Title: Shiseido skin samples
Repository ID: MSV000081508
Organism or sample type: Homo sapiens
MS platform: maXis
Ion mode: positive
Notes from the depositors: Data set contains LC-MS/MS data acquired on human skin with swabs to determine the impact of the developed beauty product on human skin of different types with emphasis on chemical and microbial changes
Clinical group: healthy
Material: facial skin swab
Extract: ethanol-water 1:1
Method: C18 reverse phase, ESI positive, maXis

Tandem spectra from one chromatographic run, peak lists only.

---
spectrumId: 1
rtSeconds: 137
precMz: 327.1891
mass_to_charge: [309.1910, 283.1789, 265.1630, 239.1488, 221.1386, 195.1213, 178.1140, 177.1116, 134.0894, 133.1181, 133.0855, 107.0679, 90.0615, 89.0583, 87.0428]
height: [42, 35, 20, 77, 136, 43, 35, 502, 57, 42, 999, 44, 38, 397, 27]

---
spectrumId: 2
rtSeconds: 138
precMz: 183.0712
mass_to_charge: [181.0451, 161.1784, 161.0639, 159.9658, 159.1841, 150.0528, 148.0557, 145.0131, 140.1062, 139.0517, 126.0413, 113.9665, 109.0268, 102.9732, 100.9920]
height: [119, 26, 999, 119, 37, 51, 76, 36, 55, 300, 189, 53, 65, 84, 57]

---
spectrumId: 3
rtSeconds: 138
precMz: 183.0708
mass_to_charge: [174.0703, 166.9942, 163.0261, 161.0640, 159.9684, 152.0568, 148.9723, 148.0593, 145.0178, 143.9975, 141.9570, 139.0520, 137.0134, 124.0459, 118.9998, 104.0340, 97.9692]
height: [66, 35, 43, 999, 77, 64, 32, 46, 56, 33, 53, 289, 48, 32, 92, 64, 34]

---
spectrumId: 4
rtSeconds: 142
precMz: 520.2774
mass_to_charge: [503.2651, 472.2484, 471.2429, 347.1711, 317.1540, 303.1449, 273.1323, 271.1124, 259.1170, 239.1461, 229.1048, 215.0893, 195.1222, 185.0792, 177.1116, 171.0654, 133.0852, 129.0530]
height: [81, 182, 999, 95, 57, 119, 85, 96, 285, 103, 61, 172, 156, 95, 81, 88, 202, 49]

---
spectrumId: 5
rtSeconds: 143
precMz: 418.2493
mass_to_charge: [403.2525, 402.2401, 401.2375, 357.2218, 295.1728, 271.1141, 249.0980, 239.1503, 207.1247, 195.1167, 177.1087, 145.0859, 133.0867]
height: [66, 213, 999, 22, 39, 75, 21, 26, 29, 28, 55, 27, 184]

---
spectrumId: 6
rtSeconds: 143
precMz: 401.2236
mass_to_charge: [357.2131, 355.0832, 314.1762, 295.1989, 271.1175, 255.0976, 251.0939, 239.1474, 217.8712, 195.1230, 189.1124, 177.1111, 163.0975, 145.0860, 145.0394, 133.0833, 119.0687, 89.0559]
height: [256, 199, 179, 182, 177, 186, 203, 228, 182, 599, 750, 276, 444, 766, 179, 999, 192, 475]

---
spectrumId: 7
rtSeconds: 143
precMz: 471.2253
mass_to_charge: [348.1800, 347.1690, 303.1428, 271.1106, 259.1179, 241.1078, 239.1458, 229.1043, 220.0999, 217.1053, 215.0905, 197.0822, 195.1217, 185.0824, 177.1115, 171.0658, 153.0544, 133.0852]
height: [118, 350, 288, 111, 999, 198, 117, 195, 137, 105, 645, 103, 135, 139, 105, 215, 357, 279]

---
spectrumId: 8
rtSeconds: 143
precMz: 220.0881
mass_to_charge: [201.1471, 201.1123, 198.0805, 193.0305, 189.0804, 189.0528, 183.1345, 181.0349, 176.0644, 175.0235, 167.0664, 163.0235, 135.0157]
height: [203, 151, 999, 148, 225, 278, 172, 127, 227, 142, 451, 89, 38]

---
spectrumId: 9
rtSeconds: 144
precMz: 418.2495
mass_to_charge: [403.2444, 402.2373, 401.2374, 373.1078, 272.1129, 271.1108, 270.1961, 249.0987, 241.0346, 219.1708, 215.1221, 195.1209, 195.0217, 177.1151, 171.0463, 145.0797, 133.0836, 89.0573]
height: [40, 138, 999, 32, 44, 391, 35, 29, 27, 32, 27, 46, 43, 83, 29, 62, 175, 45]

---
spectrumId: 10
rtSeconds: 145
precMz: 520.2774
mass_to_charge: [472.2463, 471.2450, 365.1801, 348.1730, 347.1699, 304.1461, 303.1434, 271.1118, 259.1169, 241.1054, 239.1481, 215.0923, 197.0810, 195.1216, 171.0648, 153.0541, 133.0855, 109.0268]
height: [180, 730, 91, 92, 610, 134, 861, 999, 403, 61, 72, 198, 128, 165, 87, 168, 115, 80]

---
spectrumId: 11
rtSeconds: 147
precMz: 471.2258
mass_to_charge: [469.2617, 468.2453, 347.1672, 321.1578, 303.1443, 285.1363, 273.1356, 259.1154, 239.1569, 217.1074, 215.0925, 195.1215, 171.0622, 154.0600, 153.0523, 151.0942, 141.0549, 125.0569]
height: [181, 448, 515, 169, 337, 169, 176, 665, 185, 265, 615, 999, 143, 146, 530, 323, 218, 139]

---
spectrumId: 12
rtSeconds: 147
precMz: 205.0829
mass_to_charge: [190.0458, 189.0460, 185.9748, 184.0788, 183.0770, 176.9766, 175.0282, 174.0692, 171.0284, 165.1303, 163.0268, 161.0596, 159.0974, 157.0135, 139.0023]
height: [185, 73, 157, 112, 999, 68, 73, 132, 112, 54, 92, 322, 92, 91, 65]

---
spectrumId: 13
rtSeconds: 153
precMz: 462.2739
mass_to_charge: [459.7341, 446.2700, 445.2629, 403.2424, 339.2161, 293.1248, 265.1527, 251.1547, 233.1402, 189.1027, 134.0916, 133.0852, 89.0588]
height: [25, 249, 999, 20, 23, 29, 33, 37, 27, 32, 38, 129, 55]

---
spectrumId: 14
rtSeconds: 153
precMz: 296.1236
mass_to_charge: [296.1279, 294.1298, 279.1156, 278.1166, 275.0858, 259.0877, 211.0473, 209.0470, 195.1223, 195.0603, 193.0608, 193.0371, 190.0460, 149.0424, 141.0459, 115.0348, 115.0192, 90.0626]
height: [479, 999, 152, 202, 109, 129, 144, 133, 112, 207, 318, 177, 140, 117, 131, 155, 108, 115]

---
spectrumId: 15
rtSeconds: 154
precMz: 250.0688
mass_to_charge: [239.0601, 238.0319, 237.0412, 221.0439, 219.0171, 202.0689, 201.0048, 194.0479, 193.0618, 185.0353, 184.0521, 176.0352, 158.9912, 151.0317, 115.0370, 107.0480, 97.0296, 86.0018]
height: [254, 281, 434, 272, 472, 817, 641, 315, 905, 248, 999, 290, 281, 261, 358, 693, 498, 272]

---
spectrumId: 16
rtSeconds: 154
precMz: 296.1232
mass_to_charge: [294.1262, 259.0795, 241.0692, 239.1487, 223.0519, 215.0867, 202.0369, 195.0584, 190.0439, 189.0488, 169.0466, 161.0557, 153.0518, 133.0479, 115.0360, 109.0268, 97.0227, 89.0643]
height: [999, 214, 182, 184, 230, 205, 178, 591, 232, 189, 239, 170, 202, 754, 440, 417, 172, 189]

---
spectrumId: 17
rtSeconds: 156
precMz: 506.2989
mass_to_charge: [491.2928, 490.2928, 489.2901, 438.2411, 437.2391, 195.1246, 189.1098, 177.1105, 145.0868, 133.0842, 101.0574, 89.0584]
height: [40, 290, 999, 22, 39, 34, 44, 82, 53, 156, 45, 31]

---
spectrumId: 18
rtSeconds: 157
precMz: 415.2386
mass_to_charge: [371.2315, 327.1950, 315.1388, 309.1870, 293.1227, 283.1751, 239.1455, 228.1160, 224.0798, 222.1412, 207.0522, 202.0615, 195.1198, 177.1115, 133.0853, 131.0699, 89.0601, 87.0416]
height: [136, 151, 321, 95, 298, 75, 63, 61, 63, 75, 95, 63, 91, 672, 999, 134, 517, 59]

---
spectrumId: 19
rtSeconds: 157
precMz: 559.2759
mass_to_charge: [435.2216, 392.2010, 391.1950, 348.1709, 347.1694, 315.1352, 303.1430, 285.1307, 264.1252, 259.1197, 241.1051, 239.1505, 215.0900, 197.0799, 195.1215, 177.1111, 153.0541, 133.0848]
height: [378, 181, 931, 329, 999, 215, 895, 302, 180, 557, 206, 196, 297, 285, 246, 191, 490, 317]

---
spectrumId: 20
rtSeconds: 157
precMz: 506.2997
mass_to_charge: [491.2909, 490.2943, 489.2899, 482.1386, 445.2663, 327.1974, 315.1410, 283.1792, 239.1434, 233.0706, 189.1100, 177.1140, 171.0998, 145.0800, 133.0848, 101.0592, 89.0581, 86.0946]
height: [73, 319, 999, 23, 26, 35, 35, 40, 36, 24, 58, 80, 27, 35, 102, 45, 68, 25]

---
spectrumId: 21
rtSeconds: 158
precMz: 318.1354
mass_to_charge: [316.1411, 309.0635, 301.1285, 281.0834, 263.1054, 259.1090, 239.0926, 225.0654, 219.0770, 217.0649, 213.0778, 211.0419, 193.0669, 169.0534, 153.0536, 147.0463, 145.0336, 81.0329]
height: [999, 66, 78, 69, 111, 79, 86, 59, 231, 94, 124, 55, 186, 59, 88, 61, 67, 54]

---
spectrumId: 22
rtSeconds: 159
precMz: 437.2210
mass_to_charge: [435.2175, 422.1971, 414.0801, 392.0441, 350.0838, 342.1051, 326.1171, 316.1379, 315.1388, 307.1437, 264.1651, 250.0621, 207.0535, 205.0394, 190.0649, 189.0408, 175.0828, 109.0239]
height: [265, 99, 115, 92, 98, 89, 114, 120, 999, 88, 95, 144, 126, 108, 102, 92, 111, 101]

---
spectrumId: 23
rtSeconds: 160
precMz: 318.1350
mass_to_charge: [316.1427, 303.1433, 283.1748, 263.1039, 259.1170, 241.1090, 239.1473, 219.0793, 215.0901, 197.0830, 195.1226, 195.0576, 193.0660, 175.0515, 153.0519, 151.0961, 133.0851, 89.0569]
height: [999, 362, 205, 175, 212, 159, 443, 282, 163, 242, 529, 183, 444, 261, 321, 297, 772, 345]

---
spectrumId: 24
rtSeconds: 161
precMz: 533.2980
mass_to_charge: [446.2722, 383.2241, 339.1999, 317.1571, 295.1797, 283.1729, 239.1494, 233.1391, 221.1384, 215.1259, 195.1197, 189.1101, 177.1116, 146.0890, 145.0849, 133.0855, 101.0564, 89.0589]
height: [109, 108, 158, 128, 173, 274, 295, 237, 133, 143, 301, 374, 751, 108, 236, 999, 157, 359]

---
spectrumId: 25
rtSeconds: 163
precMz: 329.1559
mass_to_charge: [329.1588, 320.1042, 313.1447, 305.1581, 303.1405, 261.1299, 259.1177, 219.0843, 217.1032, 207.0951, 193.0623, 177.1098, 173.0771, 153.0536, 133.0854, 131.0704, 129.0519, 89.0584]
height: [456, 301, 104, 182, 149, 649, 117, 141, 461, 116, 243, 98, 999, 390, 195, 108, 419, 280]

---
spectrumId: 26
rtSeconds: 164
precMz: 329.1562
mass_to_charge: [305.1568, 303.1381, 285.1329, 263.1102, 261.1318, 242.1095, 219.1136, 217.1022, 215.0998, 175.0956, 173.0782, 153.0547, 152.0993, 151.0891, 133.0840, 129.0527, 109.0271, 89.0597]
height: [140, 227, 85, 100, 461, 92, 96, 659, 97, 114, 999, 286, 83, 126, 280, 410, 217, 115]

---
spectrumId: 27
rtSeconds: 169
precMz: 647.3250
mass_to_charge: [599.2560, 479.2473, 435.2249, 391.1939, 359.6634, 347.1709, 329.1637, 304.1508, 303.1475, 285.1344, 283.1813, 259.1189, 241.1028, 239.1487, 177.1116, 133.0840, 109.0284, 89.0570]
height: [402, 585, 831, 999, 265, 879, 271, 328, 631, 757, 470, 664, 498, 208, 346, 321, 239, 308]

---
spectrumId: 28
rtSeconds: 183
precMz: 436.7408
mass_to_charge: [435.2206, 393.2094, 391.1949, 349.1834, 327.1992, 305.1548, 303.1439, 285.1331, 283.1763, 261.1293, 239.1479, 217.1021, 195.1208, 177.1094, 153.0538, 151.0937, 133.0839, 109.0274]
height: [259, 458, 464, 573, 321, 834, 297, 287, 330, 639, 325, 478, 579, 310, 421, 295, 999, 335]

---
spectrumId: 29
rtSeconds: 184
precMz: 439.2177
mass_to_charge: [435.1073, 393.1054, 391.0956, 349.0903, 347.0820, 306.0817, 305.0776, 285.0632, 283.1023, 261.0619, 239.0871, 217.0472, 195.0707, 173.0327, 153.0150, 133.0498, 108.9989, 89.0355]
height: [272, 363, 319, 634, 257, 191, 813, 146, 214, 999, 260, 804, 219, 553, 261, 283, 336, 301]

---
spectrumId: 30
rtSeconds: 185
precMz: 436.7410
mass_to_charge: [435.1069, 393.1058, 391.0924, 349.0906, 347.0800, 305.0777, 283.1025, 261.0619, 241.0443, 239.0870, 217.0471, 195.0717, 177.0667, 173.0322, 153.0137, 151.0579, 133.0504, 108.9988]
height: [632, 364, 521, 741, 447, 802, 359, 974, 332, 292, 999, 583, 307, 859, 476, 452, 537, 597]
